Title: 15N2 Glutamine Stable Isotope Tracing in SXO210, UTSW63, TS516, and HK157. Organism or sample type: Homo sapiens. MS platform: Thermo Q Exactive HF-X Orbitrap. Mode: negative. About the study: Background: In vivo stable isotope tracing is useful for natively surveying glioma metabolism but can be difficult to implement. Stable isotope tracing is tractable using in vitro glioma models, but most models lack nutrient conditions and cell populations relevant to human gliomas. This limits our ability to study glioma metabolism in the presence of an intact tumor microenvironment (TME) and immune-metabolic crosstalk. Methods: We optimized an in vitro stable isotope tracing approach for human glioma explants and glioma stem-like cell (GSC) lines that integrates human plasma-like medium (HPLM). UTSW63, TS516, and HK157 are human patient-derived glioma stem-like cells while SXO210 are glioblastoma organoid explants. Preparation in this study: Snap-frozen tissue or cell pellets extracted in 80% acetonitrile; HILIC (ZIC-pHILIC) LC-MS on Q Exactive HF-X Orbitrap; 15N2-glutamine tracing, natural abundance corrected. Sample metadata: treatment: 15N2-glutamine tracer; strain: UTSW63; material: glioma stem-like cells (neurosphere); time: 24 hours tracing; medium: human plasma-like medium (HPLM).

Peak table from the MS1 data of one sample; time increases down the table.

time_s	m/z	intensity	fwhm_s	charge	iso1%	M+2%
435	149.994	4.3e4	49	-	-	-
435	369.121	2.8e4	8	-	-	-
437	181.071	5.8e5	9	1	6	-
437	217.048	2.0e5	9	-	-	-
437	152.002	7.3e4	6	-	-	-
437	219.045	6.2e4	8	-	-	-
437	212.079	4.6e4	21	-	-	-
437	254.884	3.5e4	15	-	-	-
437	296.952	3.0e4	12	-	-	-
437	336.887	2.9e4	26	-	-	-
438	238.910	7.1e4	25	-	-	-
438	141.020	6.7e4	9	-	-	-
438	186.014	4.7e4	28	-	-	-
438	240.908	3.1e4	22	-	-	-
439	116.928	1.0e5	6	-	-	-
439	307.084	1.0e5	14	-	-	-
439	214.973	8.7e4	7	-	-	-
439	320.913	4.5e4	41	-	-	-
440	72.993	3.5e5	59	-	-	-
440	187.097	1.8e5	11	1	16	-
440	85.029	1.1e5	52	-	-	-
440	149.045	5.5e4	32	-	-	-
440	304.939	3.5e4	23	-	-	-
440	280.978	3.3e4	11	-	-	-
440	198.975	3.2e4	13	-	-	-
441	239.077	1.9e5	30	-	-	-
441	143.035	1.5e5	46	-	-	-
441	100.004	1.1e5	98	-	-	-
441	153.017	1.0e5	17	-	-	-
441	213.018	7.6e4	165	-	-	-
441	222.936	5.9e4	16	-	-	-
441	247.063	3.9e4	12	-	-	-
441	110.007	3.2e4	98	-	-	-
441	187.042	3.1e4	34	-	-	-
441	316.879	2.7e4	14	-	-	-
442	71.014	3.1e5	25	-	-	-
442	116.928	9.8e4	24	-	-	-
442	105.019	8.7e4	28	-	-	-
442	177.040	3.7e4	24	-	-	-
442	159.030	3.6e4	9	-	-	-
442	196.900	3.6e4	8	-	-	-
442	115.920	3.4e4	26	-	-	-
442	135.921	3.2e4	26	-	-	-
442	141.008	2.7e4	9	-	-	-
444	155.005	8.1e4	6	-	-	-
444	101.080	4.5e4	28	-	-	-
444	148.015	3.5e4	44	-	-	-
444	155.071	3.0e4	10	-	-	-
444	321.027	2.9e4	13	-	-	-
444	156.965	2.9e4	17	-	-	-
444	90.010	2.8e4	8	-	-	-
444	134.943	2.7e4	23	-	-	-
445	141.021	5.0e4	7	-	-	-
445	180.059	4.2e4	28	-	-	-
445	269.212	3.5e4	83	-	-	-
445	275.046	3.3e4	9	-	-	-
445	113.993	2.9e4	12	-	-	-
445	126.935	2.7e4	8	-	-	-
446	140.986	1.2e5	16	-	-	-
446	155.947	4.5e4	44	-	-	-
446	112.016	4.4e4	7	-	-	-
446	290.965	4.4e4	8	-	-	-
446	139.015	3.6e4	28	-	-	-
446	125.024	3.5e4	50	-	-	-
446	234.999	2.7e4	6	-	-	-
446	180.024	2.7e4	13	-	-	-
447	253.009	1.3e5	8	-	-	-
447	152.996	1.2e5	9	-	-	-
447	192.988	9.9e4	8	-	-	-
447	398.119	5.4e4	6	-	-	-
447	274.991	5.0e4	7	-	-	-
447	131.046	4.7e4	10	-	-	-
447	239.003	4.7e4	8	-	-	-
447	176.983	4.7e4	26	-	-	-
447	199.134	3.9e4	13	-	-	-
447	220.007	3.8e4	5	-	-	-
447	96.922	3.3e4	12	-	-	-
447	113.035	3.1e4	18	-	-	-
447	210.954	2.9e4	8	-	-	-
447	158.126	2.7e4	10	-	-	-
448	130.051	5.2e5	8	1	6	-
448	171.006	3.8e5	8	-	-	-
448	215.092	1.2e5	14	-	-	-
448	294.069	1.1e5	11	-	-	-
448	257.036	1.0e5	13	-	-	-
448	132.923	7.7e4	54	-	-	-
448	310.114	7.3e4	7	-	-	-
448	319.091	7.3e4	6	-	-	-
448	323.079	7.1e4	7	-	-	-
448	155.038	5.8e4	23	-	-	-
448	203.023	5.7e4	14	-	-	-
448	148.999	5.2e4	69	-	-	-
448	147.030	5.1e4	22	-	-	-
448	283.102	5.0e4	5	-	-	-
448	225.976	4.7e4	10	-	-	-
448	243.055	4.6e4	37	-	-	-
448	328.925	4.3e4	20	-	-	-
448	307.979	3.6e4	10	-	-	-
448	112.016	3.5e4	13	-	-	-
448	112.004	3.5e4	29	-	-	-
449	292.072	2.2e5	9	-	-	-
449	228.039	2.0e5	10	-	-	-
449	366.109	1.8e5	15	-	-	-
449	197.022	1.6e5	8	-	-	-
449	234.047	1.5e5	10	-	-	-
449	256.095	1.5e5	8	-	-	-
449	318.096	9.7e4	8	-	-	-
449	235.953	8.8e4	37	-	-	-
449	289.995	8.4e4	8	-	-	-
449	168.043	6.0e4	7	-	-	-
449	231.013	6.0e4	9	-	-	-
449	144.030	5.3e4	18	-	-	-
449	343.051	4.9e4	7	-	-	-
449	226.048	4.8e4	6	-	-	-
449	127.999	4.7e4	27	-	-	-
449	290.013	4.2e4	9	-	-	-
449	132.030	3.8e4	13	-	-	-
449	160.061	3.7e4	6	-	-	-
449	94.998	3.5e4	17	-	-	-
449	287.052	3.5e4	6	-	-	-
449	327.077	3.1e4	7	-	-	-
449	118.980	3.0e4	15	-	-	-
449	118.992	2.8e4	13	-	-	-
451	387.165	5.8e5	6	1	17	-
451	299.087	5.4e5	7	-	-	-
451	310.125	5.1e5	7	1	11	-
451	215.039	4.1e5	9	-	-	-
451	203.994	2.7e5	9	-	-	-
451	294.991	9.8e4	8	-	-	-
451	241.091	9.3e4	8	-	-	-
451	145.062	8.7e4	6	-	-	-
451	205.991	8.4e4	10	-	-	-
451	305.095	8.3e4	6	-	-	-
451	452.139	8.1e4	6	-	-	-
451	137.986	7.3e4	17	-	-	-
451	324.057	7.2e4	6	-	-	-
451	321.069	6.9e4	6	-	-	-
451	210.002	6.8e4	10	-	-	-
451	296.988	6.6e4	8	-	-	-
451	173.056	5.8e4	8	-	-	-
451	95.014	5.7e4	23	-	-	-
451	155.037	5.6e4	22	-	-	-
451	130.089	5.4e4	7	-	-	-
451	403.072	4.7e4	5	-	-	-
451	239.059	3.4e4	27	-	-	-
451	301.085	3.1e4	5	-	-	-
451	94.963	3.0e4	17	-	-	-
451	255.238	2.9e4	11	-	-	-
452	89.025	5.5e5	5	-	-	-
452	152.044	4.9e5	9	-	-	-
452	179.021	3.4e5	437	-	-	-
452	112.051	3.0e5	8	-	-	-
452	341.072	1.2e5	7	-	-	-
452	436.165	1.2e5	5	-	-	-
452	156.998	1.1e5	31	-	-	-
452	156.005	9.6e4	36	-	-	-
452	357.046	9.4e4	7	-	-	-
452	134.047	8.2e4	8	-	-	-
452	232.037	7.5e4	193	-	-	-
452	265.103	7.5e4	5	-	-	-
452	365.116	7.1e4	6	-	-	-
452	341.150	6.0e4	9	-	-	-
452	166.039	5.2e4	6	-	-	-
452	284.110	4.6e4	5	-	-	-
452	118.004	4.6e4	22	-	-	-
452	184.984	4.5e4	24	-	-	-
452	170.010	4.3e4	8	-	-	-
452	381.090	4.0e4	6	-	-	-
452	178.072	3.5e4	8	-	-	-
452	343.069	3.5e4	6	-	-	-
452	265.019	3.2e4	15	-	-	-
452	109.006	3.0e4	23	-	-	-
452	121.004	3.0e4	15	-	-	-
452	245.979	2.9e4	10	-	-	-
452	228.965	2.9e4	8	-	-	-
453	166.013	4.1e5	9	-	-	-
453	168.018	3.8e5	8	-	-	-
453	320.072	2.0e5	6	-	-	-
453	88.025	1.6e5	13	-	-	-
453	145.999	1.4e5	9	-	-	-
453	165.005	1.3e5	7	-	-	-
453	224.979	1.1e5	8	-	-	-
453	250.021	1.1e5	11	-	-	-
453	251.998	1.0e5	7	-	-	-
453	336.046	7.0e4	6	-	-	-
453	156.994	5.6e4	15	-	-	-
453	189.003	5.5e4	6	-	-	-
453	96.009	5.1e4	59	-	-	-
453	160.015	5.0e4	27	-	-	-
453	214.044	4.3e4	9	-	-	-
453	256.991	4.0e4	16	-	-	-
453	87.046	3.9e4	14	-	-	-
453	147.996	3.8e4	8	-	-	-
453	115.003	3.1e4	23	-	-	-
453	249.024	2.9e4	6	-	-	-
453	297.153	2.7e4	6	-	-	-
454	211.001	2.4e5	6	-	-	-
454	88.041	2.2e5	8	-	-	-
454	271.102	2.1e5	6	1	20	-
454	230.016	1.5e5	7	-	-	-
